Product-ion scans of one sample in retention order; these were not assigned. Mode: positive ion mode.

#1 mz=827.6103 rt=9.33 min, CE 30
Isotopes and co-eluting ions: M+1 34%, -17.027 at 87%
very strong (50-100%): 645.4850; 146.9816
strong (15-50%): 184.0730; 769.4720
medium (4-15%): 623.5045; 645.3472
weak (0-4%): 109.1010; 185.0769; 350.7953

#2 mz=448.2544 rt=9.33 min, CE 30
very strong (50-100%): 88.1122; 95.5410; 217.7106
strong (15-50%): 133.8314

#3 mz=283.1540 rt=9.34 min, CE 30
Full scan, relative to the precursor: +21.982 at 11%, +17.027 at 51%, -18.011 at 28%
very strong (50-100%): 81.9203; 68.5895; 58.6739; 133.8692; 64.0856; 107.5195

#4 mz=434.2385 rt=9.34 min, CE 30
very strong (50-100%): 427.9853; 99.0441; 89.0632; 52.8737; 111.2405; 59.3377; 68.5574; 59.7704

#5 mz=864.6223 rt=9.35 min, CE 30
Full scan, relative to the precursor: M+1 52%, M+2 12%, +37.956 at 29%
very strong (50-100%): 184.0732
weak (0-4%): 806.5734

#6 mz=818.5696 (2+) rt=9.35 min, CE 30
very strong (50-100%): 184.0732
medium (4-15%): 818.5647
weak (0-4%): 185.0769; 645.4875

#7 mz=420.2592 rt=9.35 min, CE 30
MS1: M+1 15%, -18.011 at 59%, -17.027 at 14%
very strong (50-100%): 164.4845; 385.0088; 102.3577

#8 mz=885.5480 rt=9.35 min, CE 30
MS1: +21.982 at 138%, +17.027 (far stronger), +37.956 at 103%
very strong (50-100%): 184.0731
strong (15-50%): 341.3049; 625.5221; 829.4744; 93.8922
medium (4-15%): 213.0893

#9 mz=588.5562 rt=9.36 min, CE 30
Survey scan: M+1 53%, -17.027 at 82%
very strong (50-100%): 257.9099; 105.1016; 197.0881; 138.1494

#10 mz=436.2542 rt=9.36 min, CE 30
very strong (50-100%): 149.0233
strong (15-50%): 343.1931; 55.0746; 76.9243; 291.9277; 62.0261; 99.9696

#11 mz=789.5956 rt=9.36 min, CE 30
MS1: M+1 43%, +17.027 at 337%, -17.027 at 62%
very strong (50-100%): 607.4689; 146.9814; 184.0732
strong (15-50%): 731.4610; 86.0964
medium (4-15%): 585.4926; 185.0773; 276.9816; 516.7328; 103.9203

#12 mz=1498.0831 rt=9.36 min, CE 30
very strong (50-100%): 184.0732
medium (4-15%): 768.5600; 730.5388

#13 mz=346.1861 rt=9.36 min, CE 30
very strong (50-100%): 278.5825; 98.2691; 164.4298; 312.1527; 195.5227; 146.4545

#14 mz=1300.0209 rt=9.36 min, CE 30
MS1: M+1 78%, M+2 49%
very strong (50-100%): 184.0739
strong (15-50%): 476.8315; 140.9798

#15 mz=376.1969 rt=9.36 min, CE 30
very strong (50-100%): 88.1120; 99.0437; 232.6085; 135.6535; 97.5531; 58.7798; 104.2617; 144.2373; 72.1096; 117.0241

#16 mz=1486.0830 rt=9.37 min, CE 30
very strong (50-100%): 184.0730
medium (4-15%): 451.2718
weak (0-4%): 300.0204; 814.7720; 756.5571

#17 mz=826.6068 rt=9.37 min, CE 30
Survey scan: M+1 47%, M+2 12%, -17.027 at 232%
very strong (50-100%): 184.0731
medium (4-15%): 768.5551

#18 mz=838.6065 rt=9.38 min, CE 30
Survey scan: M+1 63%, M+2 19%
very strong (50-100%): 184.0730
medium (4-15%): 780.5560
weak (0-4%): 115.2426; 132.2226; 137.8824; 327.4148; 119.2840; 124.3205

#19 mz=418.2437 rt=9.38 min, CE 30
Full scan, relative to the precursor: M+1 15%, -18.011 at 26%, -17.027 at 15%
very strong (50-100%): 218.2934; 50.0014; 253.5130; 412.1581; 112.4671

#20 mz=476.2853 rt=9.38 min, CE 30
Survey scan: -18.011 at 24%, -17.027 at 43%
very strong (50-100%): 308.3968; 94.4988; 124.2690; 191.5491; 72.5217

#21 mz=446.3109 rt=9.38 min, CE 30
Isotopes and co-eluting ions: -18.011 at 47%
very strong (50-100%): 88.1120; 69.9746; 128.4052; 104.5439

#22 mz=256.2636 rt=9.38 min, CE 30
very strong (50-100%): 256.2639
medium (4-15%): 160.1867; 65.0816; 111.0445

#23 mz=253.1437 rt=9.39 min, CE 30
very strong (50-100%): 123.0802; 240.7998; 122.1750; 52.8317; 60.7781

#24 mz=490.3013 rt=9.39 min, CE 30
very strong (50-100%): 290.9805; 274.2009; 416.8215; 132.9482; 73.9927; 105.0896

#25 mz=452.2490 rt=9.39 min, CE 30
very strong (50-100%): 406.1357; 182.5390; 54.8759; 147.0697; 54.4198

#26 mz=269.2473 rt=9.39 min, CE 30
very strong (50-100%): 127.5278; 231.7255; 67.2509; 123.0802; 69.0699; 86.1983; 58.4658

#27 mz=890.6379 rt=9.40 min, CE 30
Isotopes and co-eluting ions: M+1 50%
very strong (50-100%): 184.0730
medium (4-15%): 832.5906; 184.0931
weak (0-4%): 191.0239; 611.7387

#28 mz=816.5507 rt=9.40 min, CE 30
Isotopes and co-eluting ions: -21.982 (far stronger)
very strong (50-100%): 184.0732; 146.9817; 633.4838
strong (15-50%): 86.0964
medium (4-15%): 611.5092; 757.4782; 205.9458; 292.3051; 628.9157; 92.9841

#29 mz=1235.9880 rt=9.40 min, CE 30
very strong (50-100%): 184.0739
strong (15-50%): 146.4435; 140.0219; 213.2012

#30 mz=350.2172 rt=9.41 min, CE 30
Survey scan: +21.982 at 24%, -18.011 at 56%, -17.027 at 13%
very strong (50-100%): 50.2248; 179.3315; 341.7817; 62.1572; 72.2968; 118.3542

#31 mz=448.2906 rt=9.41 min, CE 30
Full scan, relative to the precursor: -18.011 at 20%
very strong (50-100%): 88.1120; 418.7316; 61.9698; 267.3068

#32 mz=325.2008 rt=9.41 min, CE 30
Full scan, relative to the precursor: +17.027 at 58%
very strong (50-100%): 121.1013; 59.6014; 273.0316; 151.3750; 66.5384; 302.2843; 200.3943; 84.3755; 71.1152

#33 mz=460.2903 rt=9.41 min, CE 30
very strong (50-100%): 113.0431; 151.9092; 450.3256; 80.8479

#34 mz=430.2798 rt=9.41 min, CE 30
very strong (50-100%): 108.9745; 155.6253; 102.4542; 184.4448; 122.4121

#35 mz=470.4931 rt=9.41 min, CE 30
very strong (50-100%): 370.3582; 317.6783; 239.1597; 81.8848

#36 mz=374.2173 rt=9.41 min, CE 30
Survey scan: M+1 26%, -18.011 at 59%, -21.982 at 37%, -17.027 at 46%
very strong (50-100%): 74.0959; 369.6672; 165.4579; 71.1850; 76.4728

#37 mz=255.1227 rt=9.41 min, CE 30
very strong (50-100%): 239.3515; 57.9287; 57.4384; 59.9605; 117.5332

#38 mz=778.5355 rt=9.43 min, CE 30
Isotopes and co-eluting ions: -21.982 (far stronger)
very strong (50-100%): 146.9812; 184.0736; 595.4717
strong (15-50%): 719.4544; 778.5376; 202.1100; 617.3651

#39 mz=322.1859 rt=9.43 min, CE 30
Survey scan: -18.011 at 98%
very strong (50-100%): 51.0763; 92.2332; 126.0804; 88.7487

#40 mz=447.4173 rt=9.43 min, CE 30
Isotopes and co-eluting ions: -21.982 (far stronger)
very strong (50-100%): 69.5173; 447.4222; 51.3444; 152.8372

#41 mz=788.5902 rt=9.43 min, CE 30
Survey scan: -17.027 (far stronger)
very strong (50-100%): 184.0728
strong (15-50%): 694.6807; 410.5043; 288.8555; 371.2024; 428.1873; 318.1966; 314.8454; 83.9150

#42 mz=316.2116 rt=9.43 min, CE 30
very strong (50-100%): 316.2148; 51.5950; 68.3018; 53.6861; 61.5816; 62.0156; 51.5603

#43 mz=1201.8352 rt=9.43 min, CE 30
very strong (50-100%): 184.0733
strong (15-50%): 645.4883
medium (4-15%): 146.9820; 964.2522; 524.3234; 991.5490; 1018.7399; 183.7937; 559.8790; 427.7213; 197.1810; 249.8348

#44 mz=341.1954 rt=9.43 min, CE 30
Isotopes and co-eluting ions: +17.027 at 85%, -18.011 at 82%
very strong (50-100%): 198.9078; 193.2457; 112.0734; 118.7822

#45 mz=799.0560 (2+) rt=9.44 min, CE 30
very strong (50-100%): 184.0731
medium (4-15%): 645.4829; 185.0766; 621.6591; 608.4723; 1381.1609; 156.5765; 449.5828; 852.3123; 425.7750; 328.3559

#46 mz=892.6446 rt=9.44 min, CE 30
very strong (50-100%): 184.0733
strong (15-50%): 560.0077; 141.5517; 459.6379; 102.7660; 322.0062

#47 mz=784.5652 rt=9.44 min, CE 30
very strong (50-100%): 184.0731
strong (15-50%): 185.0767; 186.0773
medium (4-15%): 187.0817; 86.0963; 100.9227
weak (0-4%): 485.6533; 406.8084; 88.0414

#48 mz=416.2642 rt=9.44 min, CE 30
very strong (50-100%): 160.2786; 73.9693; 162.4838; 80.9114

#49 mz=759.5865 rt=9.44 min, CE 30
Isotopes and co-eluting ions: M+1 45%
very strong (50-100%): 184.0732
strong (15-50%): 186.0781; 185.0770
medium (4-15%): 625.2061

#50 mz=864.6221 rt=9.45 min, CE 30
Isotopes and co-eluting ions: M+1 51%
very strong (50-100%): 184.0732
medium (4-15%): 806.5630

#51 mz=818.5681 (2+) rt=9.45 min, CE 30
very strong (50-100%): 184.0731
medium (4-15%): 646.4920
weak (0-4%): 185.0772; 645.4858; 524.3151; 829.5588; 504.3463

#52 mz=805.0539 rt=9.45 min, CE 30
very strong (50-100%): 184.0732
medium (4-15%): 621.4727; 146.9815; 86.0962
weak (0-4%): 619.4698; 124.9998; 185.0766; 745.4711

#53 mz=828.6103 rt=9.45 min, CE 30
very strong (50-100%): 645.4852; 146.9816
strong (15-50%): 769.4774
medium (4-15%): 646.4879; 623.5034; 339.2886
weak (0-4%): 184.0738; 487.2211; 770.4832

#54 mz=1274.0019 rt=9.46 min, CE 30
very strong (50-100%): 184.0736; 592.7333; 933.1625; 286.2204; 223.1332; 522.0638; 614.2285
strong (15-50%): 679.0482; 1040.7395; 260.3204; 741.5339; 145.0751; 306.0010; 538.6985

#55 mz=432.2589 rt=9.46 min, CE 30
very strong (50-100%): 151.3518; 72.2350; 77.9233; 76.8813; 65.8191

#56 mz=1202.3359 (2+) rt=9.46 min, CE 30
very strong (50-100%): 184.0731
strong (15-50%): 645.4892
medium (4-15%): 828.5399; 524.3119; 274.5385; 222.2543; 414.6695

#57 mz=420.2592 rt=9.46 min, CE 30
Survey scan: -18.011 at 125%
very strong (50-100%): 51.6521; 196.0264; 311.4460; 262.9333

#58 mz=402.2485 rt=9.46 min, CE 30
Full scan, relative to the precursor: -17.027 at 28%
very strong (50-100%): 149.2856; 260.9240; 55.1674; 88.1713; 136.5281

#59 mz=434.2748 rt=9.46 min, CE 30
very strong (50-100%): 345.2135; 221.8657; 52.9246

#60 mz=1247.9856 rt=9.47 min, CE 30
very strong (50-100%): 422.8329; 1005.3142; 452.7467; 330.8898

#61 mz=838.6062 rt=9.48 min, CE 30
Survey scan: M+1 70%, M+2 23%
very strong (50-100%): 184.0732
medium (4-15%): 780.5473; 829.4290; 452.7569
weak (0-4%): 529.3617

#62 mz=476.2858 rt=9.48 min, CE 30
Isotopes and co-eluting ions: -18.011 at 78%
very strong (50-100%): 220.9856; 79.1087; 213.9016; 122.8754; 163.1093

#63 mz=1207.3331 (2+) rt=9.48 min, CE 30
very strong (50-100%): 184.0732
strong (15-50%): 645.4863
medium (4-15%): 829.5497; 524.3203; 769.4861; 806.5694; 1505.0201; 750.1354; 242.4759; 627.2147; 224.6518; 216.8663

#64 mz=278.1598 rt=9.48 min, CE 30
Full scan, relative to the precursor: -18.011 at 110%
very strong (50-100%): 149.0236
strong (15-50%): 129.2070; 85.2039; 214.1686; 114.7714; 189.6305; 95.9768

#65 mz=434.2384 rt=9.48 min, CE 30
very strong (50-100%): 242.8792; 408.0391; 282.3519; 66.0361

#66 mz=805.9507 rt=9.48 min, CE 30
very strong (50-100%): 184.0733
weak (0-4%): 86.0963

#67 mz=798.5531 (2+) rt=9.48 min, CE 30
very strong (50-100%): 184.0733
strong (15-50%): 1542.8948; 485.7909

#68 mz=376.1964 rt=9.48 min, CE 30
very strong (50-100%): 121.6348; 97.5346; 98.8040; 190.3185; 66.7946; 50.6055

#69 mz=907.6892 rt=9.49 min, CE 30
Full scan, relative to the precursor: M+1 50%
very strong (50-100%): 184.0737
strong (15-50%): 304.8644; 128.8893; 287.5002; 151.4846

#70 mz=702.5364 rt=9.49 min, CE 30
very strong (50-100%): 133.0858; 89.0595; 346.3865; 117.1259; 505.7411

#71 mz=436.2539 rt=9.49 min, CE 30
very strong (50-100%): 96.6861; 103.0147; 150.0578; 64.8159

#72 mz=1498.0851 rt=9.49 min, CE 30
very strong (50-100%): 184.0730
medium (4-15%): 1441.2650; 1041.9183; 399.9172

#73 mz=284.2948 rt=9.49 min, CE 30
very strong (50-100%): 284.2965
strong (15-50%): 168.6414; 58.8293

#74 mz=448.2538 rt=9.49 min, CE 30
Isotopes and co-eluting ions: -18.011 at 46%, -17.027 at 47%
very strong (50-100%): 134.2229; 54.8556; 64.5637; 56.5905; 75.4082; 100.1967; 103.3376

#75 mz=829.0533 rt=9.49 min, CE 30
very strong (50-100%): 645.4853; 146.9817
strong (15-50%): 646.4886; 769.4766
medium (4-15%): 770.4802; 623.5037; 339.2891; 624.5055
weak (0-4%): 487.2215; 184.0724; 95.0853

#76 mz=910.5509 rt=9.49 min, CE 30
very strong (50-100%): 645.4850
strong (15-50%): 769.4807; 146.9817; 184.0732; 488.1218; 777.5602; 698.7778; 239.8658; 145.1336; 327.9073

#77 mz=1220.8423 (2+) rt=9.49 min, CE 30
very strong (50-100%): 184.0732
strong (15-50%): 645.4846; 828.5502; 524.3129
medium (4-15%): 769.4731; 829.5477; 646.4966; 806.5681; 504.3463; 184.0524; 623.5037; 525.3172; 1220.8295
weak (0-4%): 770.4793

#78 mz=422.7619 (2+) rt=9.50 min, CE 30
very strong (50-100%): 341.1792; 504.3431
strong (15-50%): 103.2499; 259.1968; 354.4381; 477.1519; 740.7229

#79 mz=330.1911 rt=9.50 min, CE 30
very strong (50-100%): 191.4518; 225.2881; 80.8243; 53.8645; 181.5952; 120.3309

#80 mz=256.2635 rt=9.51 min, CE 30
very strong (50-100%): 256.2639
strong (15-50%): 246.9590; 95.0855; 68.9522

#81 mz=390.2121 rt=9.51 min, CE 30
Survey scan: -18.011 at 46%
very strong (50-100%): 149.0234
strong (15-50%): 176.9688; 102.5760; 132.1953; 73.6125

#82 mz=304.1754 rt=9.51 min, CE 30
very strong (50-100%): 80.9300; 248.7190; 117.9886; 244.0370; 99.0629

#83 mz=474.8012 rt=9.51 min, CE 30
very strong (50-100%): 55.0212; 116.1495

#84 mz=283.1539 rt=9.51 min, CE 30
very strong (50-100%): 69.6123; 199.1479; 93.7227; 148.5481; 90.2423; 185.4999; 78.7149; 51.0627; 139.2256

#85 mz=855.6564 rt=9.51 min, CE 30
very strong (50-100%): 115.5125; 691.3910; 826.1437; 190.1167; 144.4627

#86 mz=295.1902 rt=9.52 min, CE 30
very strong (50-100%): 139.6846; 249.1353; 261.4088; 118.0212; 86.1101; 205.5270

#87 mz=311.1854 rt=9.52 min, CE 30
very strong (50-100%): 71.6071; 102.9950; 70.6637; 222.5369; 94.5865; 122.7047

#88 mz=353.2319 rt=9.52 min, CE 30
very strong (50-100%): 71.9188; 119.8805

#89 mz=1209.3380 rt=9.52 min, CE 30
very strong (50-100%): 184.0734
strong (15-50%): 827.3716; 352.3166; 221.1972

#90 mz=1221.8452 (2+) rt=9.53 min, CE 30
very strong (50-100%): 184.0731
strong (15-50%): 645.4922; 828.5591
medium (4-15%): 524.3157; 646.4906; 829.5557; 769.4811; 770.4828; 807.5736; 185.0772; 830.5504; 806.5684; 504.3450; 184.0932

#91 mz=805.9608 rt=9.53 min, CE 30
very strong (50-100%): 184.0734
weak (0-4%): 86.0963

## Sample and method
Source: Caenorhabditis elegans
Acquired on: Thermo Orbitrap ID-X Tribrid
Sample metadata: time: day 1 adult; genotype: osm-8(dr170) ptr-23(dr180) double mutant; material: whole worms (day 1 adults); method: positive mode lipidomics, C18; medium: NGM plates with OP50, 51 mM NaCl; sample source: C.Elegans tissue
Data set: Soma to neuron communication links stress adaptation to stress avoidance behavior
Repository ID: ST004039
